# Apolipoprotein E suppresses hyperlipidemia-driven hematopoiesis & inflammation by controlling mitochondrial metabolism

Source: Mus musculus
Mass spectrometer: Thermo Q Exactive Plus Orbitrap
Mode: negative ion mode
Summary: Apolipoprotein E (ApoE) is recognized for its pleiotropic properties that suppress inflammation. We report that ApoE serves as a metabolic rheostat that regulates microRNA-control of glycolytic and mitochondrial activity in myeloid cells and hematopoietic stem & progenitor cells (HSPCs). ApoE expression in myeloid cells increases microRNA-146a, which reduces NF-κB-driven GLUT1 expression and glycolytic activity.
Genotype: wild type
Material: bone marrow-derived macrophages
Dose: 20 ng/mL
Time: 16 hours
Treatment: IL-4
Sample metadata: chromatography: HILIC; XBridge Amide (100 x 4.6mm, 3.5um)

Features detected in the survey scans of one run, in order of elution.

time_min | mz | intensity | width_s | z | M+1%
12.35 | 397.0324 | 6.3e4 | 14 | - | -
12.35 | 294.0285 | 6.0e4 | 12 | - | -
12.35 | 363.0522 | 5.1e4 | 10 | - | -
12.38 | 92.9281 | 2.9e5 | 16 | - | -
12.38 | 140.8442 | 1.9e5 | 17 | - | -
12.38 | 119.9471 | 1.5e5 | 12 | - | -
12.38 | 481.1076 | 1.5e5 | 9 | - | -
12.38 | 192.9677 | 1.3e5 | 43 | - | -
12.38 | 361.0555 | 9.8e4 | 14 | - | -
12.38 | 160.9115 | 9.6e4 | 64 | - | -
12.38 | 154.9954 | 8.8e4 | 54 | - | -
12.38 | 406.0937 | 8.7e4 | 10 | - | -
12.38 | 116.9347 | 8.2e4 | 22 | - | -
12.38 | 141.0325 | 7.8e4 | 31 | - | -
12.38 | 243.0462 | 7.5e4 | 41 | - | -
12.38 | 124.9996 | 7.2e4 | 19 | - | -
12.38 | 121.9441 | 5.6e4 | 15 | - | -
12.38 | 354.9849 | 5.4e4 | 29 | - | -
12.38 | 156.9844 | 5.3e4 | 27 | - | -
12.38 | 310.9951 | 5.2e4 | 9 | - | -
12.38 | 146.9659 | 5.0e4 | 12 | - | -
12.41 | 61.9883 | 9.3e5 | 7 | - | -
12.41 | 141.0637 | 2.3e5 | 16 | - | -
12.41 | 176.9979 | 5.8e4 | 27 | - | -
12.46 | 116.9287 | 6.1e5 | 9 | - | -
12.46 | 141.1911 | 3.9e5 | 9 | - | -
12.46 | 140.8422 | 2.8e5 | 9 | - | -
12.46 | 140.9534 | 2.7e5 | 12 | - | -
12.46 | 236.9531 | 1.8e5 | 19 | - | -
12.46 | 219.0625 | 9.0e4 | 12 | - | -
12.46 | 201.0519 | 9.0e4 | 10 | - | -
12.46 | 98.9721 | 7.8e4 | 125 | - | -
12.46 | 278.0105 | 5.0e4 | 24 | - | -
12.49 | 252.9788 | 5.7e5 | 29 | - | -
12.49 | 334.1262 | 5.1e5 | 12 | 1 | 15
12.49 | 178.9729 | 2.2e5 | 17 | - | -
12.49 | 328.9596 | 1.7e5 | 26 | - | -
12.49 | 212.9276 | 1.7e5 | 7 | - | -
12.49 | 251.9808 | 1.2e5 | 29 | - | -
12.49 | 271.0411 | 8.2e4 | 31 | - | -
12.49 | 330.9567 | 8.0e4 | 21 | - | -
12.49 | 717.1302 | 6.8e4 | 7 | - | -
12.49 | 254.9751 | 6.6e4 | 24 | - | -
12.49 | 547.1212 | 6.0e4 | 7 | - | -
12.49 | 327.0680 | 5.7e4 | 29 | - | -
12.52 | 613.1439 | 1.1e6 | 10 | 1 | 22
12.52 | 333.0599 | 6.8e5 | 10 | 1 | 12
12.52 | 132.9535 | 3.5e5 | 9 | - | -
12.52 | 635.1254 | 2.2e5 | 9 | - | -
12.52 | 134.9503 | 1.5e5 | 10 | - | -
12.52 | 125.9002 | 1.4e5 | 44 | - | -
12.52 | 117.9288 | 1.0e5 | 14 | - | -
12.52 | 346.8796 | 4.7e4 | 10 | - | -
12.55 | 147.0301 | 1.1e6 | 22 | - | -
12.55 | 217.0720 | 4.8e5 | 7 | - | -
12.55 | 273.0382 | 2.9e5 | 12 | - | -
12.55 | 282.9486 | 2.3e5 | 9 | - | -
12.55 | 215.0563 | 1.3e5 | 14 | - | -
12.55 | 133.0191 | 1.2e5 | 15 | - | -
12.55 | 229.0122 | 5.8e4 | 29 | - | -
12.55 | 158.9949 | 4.7e4 | 24 | - | -
12.58 | 219.0512 | 1.1e6 | 10 | - | -
12.58 | 136.8919 | 1.0e6 | 7 | - | -
12.58 | 216.9097 | 1.0e6 | 9 | - | -
12.58 | 115.0038 | 8.9e5 | 20 | - | -
12.58 | 163.0251 | 8.6e5 | 19 | - | -
12.58 | 200.9454 | 8.2e5 | 10 | - | -
12.58 | 223.0251 | 6.7e5 | 5 | - | -
12.58 | 233.0305 | 6.5e5 | 12 | - | -
12.58 | 251.0200 | 6.2e5 | 7 | - | -
12.58 | 247.0462 | 6.1e5 | 17 | 1 | 12
12.58 | 238.8918 | 4.2e5 | 9 | - | -
12.58 | 259.0462 | 3.9e5 | 8 | - | -
12.58 | 112.0406 | 3.9e5 | 20 | - | -
12.58 | 245.0304 | 3.7e5 | 17 | - | -
12.58 | 201.0408 | 3.0e5 | 9 | - | -
12.58 | 187.0253 | 3.0e5 | 12 | - | -
12.58 | 177.0407 | 2.9e5 | 22 | - | -
12.58 | 190.0183 | 2.7e5 | 20 | - | -
12.58 | 239.0235 | 2.6e5 | 7 | - | -
12.58 | 195.9061 | 2.5e5 | 7 | - | -
12.58 | 168.9910 | 2.5e5 | 12 | - | -
12.58 | 145.0145 | 2.5e5 | 20 | - | -
12.58 | 175.0614 | 2.5e5 | 7 | - | -
12.58 | 260.8736 | 2.4e5 | 7 | - | -
12.58 | 216.9189 | 2.3e5 | 12 | - | -
12.58 | 261.0618 | 2.2e5 | 18 | - | -
12.58 | 154.9189 | 2.2e5 | 10 | - | -
12.58 | 245.0669 | 1.7e5 | 13 | - | -
12.58 | 103.0037 | 1.6e5 | 25 | - | -
12.58 | 263.0773 | 1.4e5 | 17 | - | -
12.58 | 193.0354 | 1.4e5 | 15 | - | -
12.58 | 275.0775 | 1.4e5 | 20 | - | -
12.58 | 272.8834 | 1.4e5 | 7 | - | -
12.58 | 218.0130 | 1.3e5 | 15 | - | -
12.58 | 298.9227 | 1.1e5 | 9 | - | -
12.58 | 273.0620 | 1.1e5 | 7 | - | -
12.58 | 156.9160 | 1.0e5 | 9 | - | -
12.58 | 260.9665 | 1.0e5 | 7 | - | -
12.58 | 252.9835 | 8.0e4 | 9 | - | -
12.58 | 176.9009 | 7.2e4 | 7 | - | -
12.58 | 96.9872 | 7.1e4 | 14 | - | -
12.58 | 99.0451 | 7.1e4 | 7 | - | -
12.58 | 174.0411 | 6.8e4 | 18 | - | -
12.58 | 125.0247 | 6.6e4 | 19 | - | -
12.58 | 305.0882 | 5.5e4 | 15 | - | -
12.61 | 118.9987 | 7.7e5 | 15 | - | -
12.61 | 270.9255 | 7.2e5 | 7 | - | -
12.61 | 196.9235 | 5.1e5 | 7 | - | -
12.61 | 175.9374 | 3.8e5 | 5 | - | -
12.61 | 176.9339 | 3.6e5 | 5 | - | -
12.61 | 97.9594 | 3.1e5 | 8 | - | -
12.61 | 168.0433 | 3.1e5 | 14 | - | -
12.61 | 98.9643 | 2.9e5 | 8 | - | -
12.61 | 143.0715 | 2.5e5 | 14 | - | -
12.61 | 232.8836 | 1.6e5 | 10 | - | -
12.61 | 215.0201 | 1.4e5 | 8 | - | -
12.61 | 291.0724 | 9.7e4 | 17 | - | -
12.61 | 122.0249 | 9.1e4 | 69 | - | -
12.61 | 218.9054 | 8.3e4 | 7 | - | -
12.61 | 159.0303 | 6.6e4 | 17 | - | -
12.61 | 259.0826 | 6.1e4 | 12 | - | -
12.64 | 329.9784 | 9.0e5 | 8 | - | -
12.64 | 351.9603 | 3.2e5 | 7 | - | -
12.64 | 269.0338 | 3.2e5 | 8 | - | -
12.64 | 179.0203 | 1.7e5 | 13 | - | -
12.64 | 198.9087 | 1.5e5 | 10 | - | -
12.64 | 187.0616 | 1.5e5 | 14 | - | -
12.64 | 243.0146 | 1.4e5 | 7 | - | -
12.64 | 96.9637 | 1.4e5 | 12 | - | -
12.64 | 96.9857 | 1.3e5 | 7 | - | -
12.64 | 96.9242 | 1.3e5 | 10 | - | -
12.64 | 345.9527 | 1.2e5 | 8 | - | -
12.64 | 261.0255 | 6.2e4 | 12 | - | -
12.64 | 227.2019 | 5.5e4 | 66 | - | -
12.64 | 223.0461 | 5.4e4 | 17 | - | -
12.64 | 141.8012 | 4.8e4 | 39 | - | -
12.66 | 231.0512 | 7.8e5 | 17 | 1 | 12
12.66 | 176.9268 | 4.5e5 | 7 | - | -
12.66 | 289.9857 | 2.1e5 | 10 | - | -
12.66 | 249.0617 | 2.0e5 | 18 | - | -
12.66 | 519.0309 | 1.9e5 | 8 | - | -
12.66 | 300.0494 | 1.7e5 | 15 | - | -
12.66 | 277.0569 | 1.6e5 | 15 | - | -
12.66 | 111.0089 | 1.1e5 | 17 | - | -
12.66 | 263.0411 | 1.0e5 | 13 | - | -
12.66 | 281.2489 | 9.2e4 | 58 | - | -
12.66 | 446.1908 | 6.1e4 | 12 | - | -
12.66 | 61.0203 | 5.7e4 | 29 | - | -
12.66 | 253.9926 | 5.0e4 | 8 | - | -
12.69 | 210.0393 | 6.4e5 | 10 | - | -
12.69 | 210.0205 | 4.5e5 | 12 | - | -
12.69 | 175.1114 | 3.0e5 | 12 | - | -
12.69 | 158.9393 | 2.5e5 | 29 | - | -
12.69 | 209.7103 | 2.1e5 | 10 | 3 | 47
12.69 | 210.1431 | 2.1e5 | 8 | - | -
12.69 | 209.9464 | 1.8e5 | 8 | - | -
12.69 | 87.0453 | 1.2e5 | 12 | - | -
12.69 | 198.9587 | 1.2e5 | 7 | - | -
12.69 | 481.0026 | 1.1e5 | 12 | - | -
12.69 | 72.9933 | 1.0e5 | 24 | - | -
12.69 | 205.0719 | 8.3e4 | 20 | - | -
12.69 | 209.9944 | 8.2e4 | 8 | - | -
12.69 | 209.0305 | 7.2e4 | 12 | - | -
12.69 | 101.0608 | 5.8e4 | 8 | - | -
12.69 | 467.0357 | 5.6e4 | 8 | - | -
12.72 | 247.9846 | 1.1e6 | 12 | - | -
12.72 | 145.0509 | 8.4e5 | 12 | 1 | 8
12.72 | 211.0259 | 8.1e5 | 10 | - | -
12.72 | 445.0537 | 7.9e5 | 10 | 1 | 12
12.72 | 314.0140 | 7.9e5 | 15 | - | -
12.72 | 632.1038 | 6.1e5 | 8 | 1 | 15
12.72 | 654.0857 | 4.3e5 | 8 | - | -
12.72 | 465.0293 | 3.6e5 | 12 | - | -
12.72 | 459.0211 | 3.2e5 | 10 | - | -
12.72 | 127.0403 | 3.1e5 | 15 | - | -
12.72 | 289.9951 | 2.4e5 | 8 | - | -
12.72 | 308.0059 | 2.3e5 | 12 | - | -
12.72 | 676.0692 | 2.0e5 | 10 | - | -
12.72 | 292.0320 | 1.6e5 | 13 | - | -
12.72 | 267.9873 | 1.5e5 | 15 | - | -
12.72 | 130.0625 | 1.5e5 | 13 | - | -
12.72 | 351.9701 | 1.3e5 | 12 | - | -
12.72 | 311.9772 | 1.3e5 | 8 | - | -
12.72 | 343.9729 | 1.2e5 | 12 | - | -
12.72 | 154.9288 | 1.2e5 | 22 | - | -
12.72 | 60.0193 | 1.2e5 | 13 | - | -
12.72 | 188.9436 | 1.2e5 | 10 | - | -
12.72 | 292.0194 | 1.1e5 | 12 | - | -
12.72 | 189.1377 | 1.1e5 | 12 | - | -
12.72 | 188.9710 | 1.1e5 | 10 | - | -
12.72 | 249.9828 | 1.1e5 | 10 | - | -
12.72 | 383.9943 | 7.1e4 | 10 | - | -
12.72 | 290.0028 | 6.0e4 | 7 | - | -
12.72 | 80.9637 | 5.9e4 | 8 | - | -
12.72 | 174.5500 | 5.5e4 | 7 | - | -
12.72 | 291.0837 | 5.1e4 | 13 | - | -
12.75 | 175.0171 | 8.6e5 | 12 | - | -
12.75 | 189.0501 | 4.4e5 | 10 | - | -
12.75 | 175.2660 | 4.3e5 | 10 | - | -
12.75 | 175.0353 | 3.4e5 | 10 | - | -
12.75 | 210.3454 | 2.8e5 | 8 | - | -
12.75 | 131.0908 | 2.7e5 | 210 | - | -
12.75 | 189.0477 | 1.9e5 | 10 | - | -
12.75 | 113.0246 | 1.9e5 | 12 | - | -
12.75 | 209.9162 | 1.7e5 | 8 | - | -
12.75 | 327.9990 | 1.3e5 | 15 | - | -
12.75 | 210.0636 | 9.1e4 | 7 | - | -
12.75 | 396.0176 | 8.8e4 | 17 | - | -
12.75 | 132.8540 | 8.3e4 | 12 | - | -
12.75 | 133.1741 | 8.2e4 | 15 | - | -
12.75 | 487.0106 | 7.2e4 | 15 | - | -
12.75 | 411.9919 | 6.0e4 | 15 | - | -
12.75 | 119.1704 | 5.5e4 | 22 | - | -
12.77 | 171.0304 | 6.8e5 | 10 | - | -
12.77 | 129.0196 | 5.7e5 | 12 | - | -
12.77 | 231.0148 | 5.7e5 | 7 | - | -
12.77 | 174.7827 | 4.0e5 | 10 | - | -
12.77 | 329.9881 | 3.8e5 | 15 | - | -
12.77 | 173.0093 | 2.7e5 | 18 | - | -
12.77 | 175.0868 | 2.5e5 | 12 | - | -
12.77 | 235.0461 | 2.0e5 | 17 | - | -
12.77 | 365.0642 | 1.9e5 | 10 | - | -
12.77 | 174.9476 | 1.8e5 | 29 | - | -
12.77 | 189.3113 | 1.7e5 | 8 | - | -
12.77 | 158.9102 | 1.7e5 | 37 | - | -
12.77 | 188.7688 | 1.6e5 | 10 | - | -
12.77 | 175.0502 | 1.4e5 | 8 | - | -
12.77 | 87.0455 | 1.2e5 | 7 | - | -
12.77 | 133.0103 | 1.2e5 | 18 | - | -
12.77 | 175.0375 | 1.1e5 | 12 | - | -
12.77 | 127.8975 | 7.4e4 | 83 | - | -
12.77 | 309.9900 | 6.6e4 | 12 | - | -
12.77 | 289.9693 | 6.6e4 | 13 | - | -
12.77 | 387.0457 | 6.5e4 | 10 | - | -
12.77 | 207.0514 | 6.4e4 | 17 | - | -
12.77 | 118.8992 | 6.3e4 | 15 | - | -
12.77 | 294.0835 | 5.7e4 | 15 | - | -
12.77 | 155.2029 | 5.6e4 | 22 | - | -
12.77 | 234.0986 | 4.9e4 | 17 | - | -
12.80 | 134.8949 | 1.3e6 | 8 | - | -
12.80 | 233.0668 | 6.9e5 | 20 | 1 | 11
12.80 | 203.0565 | 6.4e5 | 7 | - | -
12.80 | 173.0459 | 4.2e5 | 8 | - | -
12.80 | 136.8919 | 3.5e5 | 8 | - | -
12.80 | 191.0563 | 1.6e5 | 24 | - | -
12.80 | 113.0488 | 1.1e5 | 27 | - | -
12.80 | 122.0249 | 9.4e4 | 13 | - | -
12.80 | 282.0204 | 8.4e4 | 10 | - | -
12.80 | 220.0547 | 8.3e4 | 12 | - | -
12.80 | 133.0336 | 6.2e4 | 12 | - | -
12.80 | 502.9851 | 5.1e4 | 8 | - | -
12.80 | 252.0047 | 5.1e4 | 8 | - | -
12.83 | 165.0196 | 1.2e6 | 12 | 1 | 9
12.83 | 141.0114 | 4.2e5 | 13 | - | -
12.83 | 587.0317 | 3.2e5 | 10 | 1 | 15
12.83 | 236.0308 | 2.2e5 | 13 | - | -
12.83 | 189.0773 | 7.9e4 | 22 | - | -
12.83 | 119.0300 | 6.7e4 | 18 | - | -
12.83 | 669.0362 | 4.8e4 | 10 | - | -
12.86 | 132.9548 | 1.7e5 | 12 | - | -
12.86 | 125.9005 | 1.7e5 | 45 | - | -
12.86 | 99.0087 | 8.9e4 | 10 | - | -
12.86 | 154.9951 | 7.4e4 | 17 | - | -
12.86 | 141.0297 | 5.9e4 | 61 | - | -
12.86 | 313.0526 | 5.6e4 | 13 | - | -
12.89 | 289.0682 | 1.5e5 | 10 | - | -
12.89 | 329.0309 | 7.7e4 | 10 | - | -
12.89 | 89.0218 | 5.3e4 | 12 | - | -
12.89 | 127.9967 | 4.9e4 | 83 | - | -
12.91 | 322.0452 | 2.0e5 | 15 | - | -
12.91 | 320.9973 | 7.2e4 | 51 | - | -
12.94 | 252.9789 | 4.7e5 | 57 | - | -
12.94 | 134.9502 | 1.2e5 | 46 | - | -
12.94 | 124.9995 | 7.3e4 | 44 | - | -
12.97 | 116.9288 | 7.9e5 | 12 | - | -
12.97 | 132.9533 | 3.0e5 | 17 | - | -
12.97 | 293.0289 | 1.7e5 | 12 | - | -
12.97 | 141.0376 | 1.1e5 | 19 | - | -
13.00 | 61.9883 | 1.2e6 | 25 | - | -
13.00 | 236.9531 | 1.6e5 | 17 | - | -
13.00 | 190.9706 | 1.1e5 | 51 | - | -
13.00 | 295.0262 | 8.1e4 | 12 | - | -
13.00 | 192.9677 | 6.8e4 | 20 | - | -
13.00 | 236.0238 | 5.3e4 | 10 | - | -
13.03 | 141.0115 | 4.0e5 | 15 | - | -
13.03 | 141.0813 | 1.8e5 | 20 | - | -
13.03 | 140.0054 | 8.7e4 | 7 | - | -
13.03 | 119.9471 | 7.5e4 | 47 | - | -
13.03 | 215.0331 | 6.9e4 | 51 | - | -
13.03 | 128.0103 | 6.3e4 | 102 | - | -
13.03 | 387.0269 | 5.6e4 | 17 | - | -
13.05 | 119.0307 | 8.0e4 | 24 | - | -
13.05 | 195.0513 | 4.8e4 | 35 | - | -
13.08 | 154.9956 | 9.5e4 | 30 | - | -
13.08 | 139.9492 | 9.0e4 | 17 | - | -
13.08 | 122.0249 | 8.2e4 | 20 | - | -
13.08 | 373.0306 | 5.5e4 | 13 | - | -
13.11 | 61.9883 | 1.3e6 | 17 | - | -
13.11 | 304.0184 | 2.8e5 | 22 | - | -
13.11 | 233.0306 | 1.4e5 | 10 | - | -
13.11 | 362.0517 | 1.1e5 | 13 | - | -
13.11 | 87.0455 | 9.0e4 | 10 | - | -
13.11 | 259.9708 | 5.0e4 | 17 | - | -
13.11 | 341.9745 | 4.9e4 | 22 | - | -
13.11 | 104.0354 | 4.9e4 | 108 | - | -
13.14 | 281.0312 | 8.5e5 | 13 | 1 | 5
13.14 | 303.0134 | 3.9e5 | 13 | - | -
13.14 | 197.9707 | 2.1e5 | 24 | - | -
13.14 | 235.0461 | 1.1e5 | 13 | - | -
13.14 | 154.0625 | 1.1e5 | 34 | - | -
13.14 | 175.9887 | 1.1e5 | 19 | - | -
13.14 | 145.0146 | 1.0e5 | 22 | - | -
13.14 | 318.9875 | 1.0e5 | 13 | - | -
13.14 | 385.0167 | 8.9e4 | 17 | - | -
13.14 | 199.9679 | 7.6e4 | 24 | - | -
13.14 | 400.9907 | 5.4e4 | 20 | - | -
13.17 | 217.9894 | 7.4e5 | 17 | - | -
13.17 | 237.9890 | 5.2e5 | 19 | - | -
13.17 | 191.0200 | 4.4e5 | 8 | - | -
13.17 | 142.0164 | 2.6e5 | 17 | - | -
13.17 | 140.0073 | 2.3e5 | 15 | - | -
13.17 | 588.0767 | 1.8e5 | 10 | 1 | 19
13.17 | 395.0890 | 1.3e5 | 10 | - | -
13.17 | 304.0614 | 1.2e5 | 10 | - | -
13.17 | 187.0251 | 1.1e5 | 10 | - | -
13.17 | 319.9925 | 1.0e5 | 25 | - | -
13.17 | 139.9680 | 9.3e4 | 13 | - | -
13.17 | 295.9668 | 7.7e4 | 17 | - | -
13.17 | 270.8986 | 7.5e4 | 76 | - | -
13.17 | 444.0329 | 6.0e4 | 12 | - | -
13.17 | 326.0004 | 5.2e4 | 30 | - | -
13.17 | 298.0013 | 5.1e4 | 27 | - | -
13.19 | 141.1914 | 2.8e5 | 10 | - | -
13.19 | 140.1846 | 1.8e5 | 8 | - | -
13.19 | 163.0251 | 1.6e5 | 19 | - | -
13.19 | 206.0389 | 1.1e5 | 17 | - | -
13.19 | 242.0256 | 1.0e5 | 19 | - | -
13.19 | 290.9678 | 8.5e4 | 10 | - | -
13.19 | 139.8413 | 7.6e4 | 12 | - | -
13.19 | 133.0197 | 5.0e4 | 19 | - | -
13.19 | 219.9859 | 5.0e4 | 12 | - | -
13.22 | 140.8420 | 2.2e5 | 13 | - | -
13.22 | 166.9754 | 1.8e5 | 10 | - | -
13.22 | 249.0618 | 1.6e5 | 8 | - | -
13.22 | 190.0360 | 1.6e5 | 10 | - | -
13.22 | 139.8387 | 1.2e5 | 10 | - | -
13.22 | 139.9663 | 8.0e4 | 15 | - | -
13.22 | 247.0464 | 5.7e4 | 12 | - | -
13.25 | 116.9287 | 7.7e5 | 17 | - | -
13.25 | 448.0050 | 2.4e5 | 15 | - | -
13.25 | 268.9016 | 1.5e5 | 95 | - | -
13.25 | 135.0204 | 1.0e5 | 8 | - | -
13.25 | 139.9512 | 7.6e4 | 17 | - | -
13.25 | 508.0270 | 6.3e4 | 10 | - | -
13.25 | 530.0075 | 6.0e4 | 15 | - | -
13.25 | 463.9787 | 5.4e4 | 14 | - | -
13.28 | 161.0458 | 1.0e6 | 12 | 1 | 6
13.28 | 143.0349 | 2.4e5 | 14 | - | -
13.28 | 103.0037 | 1.9e5 | 22 | - | -
13.28 | 289.0333 | 1.8e5 | 12 | - | -
13.28 | 140.0745 | 6.2e4 | 10 | - | -
13.31 | 184.9859 | 2.3e5 | 20 | - | -
13.31 | 99.0452 | 7.4e4 | 12 | - | -
13.31 | 261.0381 | 7.3e4 | 14 | - | -
13.31 | 275.0885 | 6.1e4 | 10 | - | -
13.31 | 343.1406 | 4.9e4 | 71 | - | -
13.34 | 140.9986 | 7.6e4 | 8 | - | -
13.36 | 141.0117 | 3.3e5 | 35 | - | -
13.36 | 259.0227 | 2.4e5 | 19 | - | -
13.36 | 140.9554 | 1.6e5 | 29 | - | -
13.36 | 122.0249 | 8.3e4 | 32 | - | -
13.36 | 154.9959 | 7.6e4 | 37 | - | -
13.39 | 61.9883 | 1.1e6 | 7 | - | -
13.39 | 94.9252 | 1.5e5 | 22 | - | -
13.45 | 196.0132 | 3.9e5 | 10 | - | -
13.45 | 141.1911 | 2.1e5 | 10 | - | -
13.45 | 135.0205 | 1.0e5 | 22 | - | -
13.45 | 338.0668 | 7.4e4 | 8 | - | -
13.45 | 217.9951 | 5.1e4 | 10 | - | -
13.45 | 221.0605 | 4.8e4 | 15 | - | -
13.48 | 60.0197 | 5.3e4 | 10 | - | -
13.48 | 366.0271 | 4.8e4 | 10 | - | -
13.50 | 261.0730 | 2.4e5 | 10 | - | -
13.50 | 125.9003 | 1.4e5 | 29 | - | -
13.50 | 319.0443 | 1.1e5 | 14 | - | -
13.50 | 210.9921 | 6.4e4 | 8 | - | -
13.50 | 76.9703 | 5.1e4 | 49 | - | -
13.56 | 302.0650 | 3.7e5 | 14 | 1 | 14
13.56 | 231.0494 | 1.1e5 | 8 | - | -
13.56 | 330.9565 | 9.7e4 | 36 | - | -
13.56 | 364.8902 | 7.5e4 | 27 | - | -
13.56 | 346.8795 | 6.8e4 | 30 | - | -
13.56 | 230.0529 | 5.9e4 | 7 | - | -
13.59 | 78.9594 | 4.5e5 | 20 | - | -
13.59 | 154.9956 | 8.3e4 | 34 | - | -
13.59 | 119.0307 | 8.0e4 | 34 | - | -
13.59 | 336.0626 | 5.1e4 | 8 | - | -
13.62 | 61.9883 | 1.2e6 | 19 | - | -
13.62 | 274.1411 | 2.8e5 | 14 | - | -
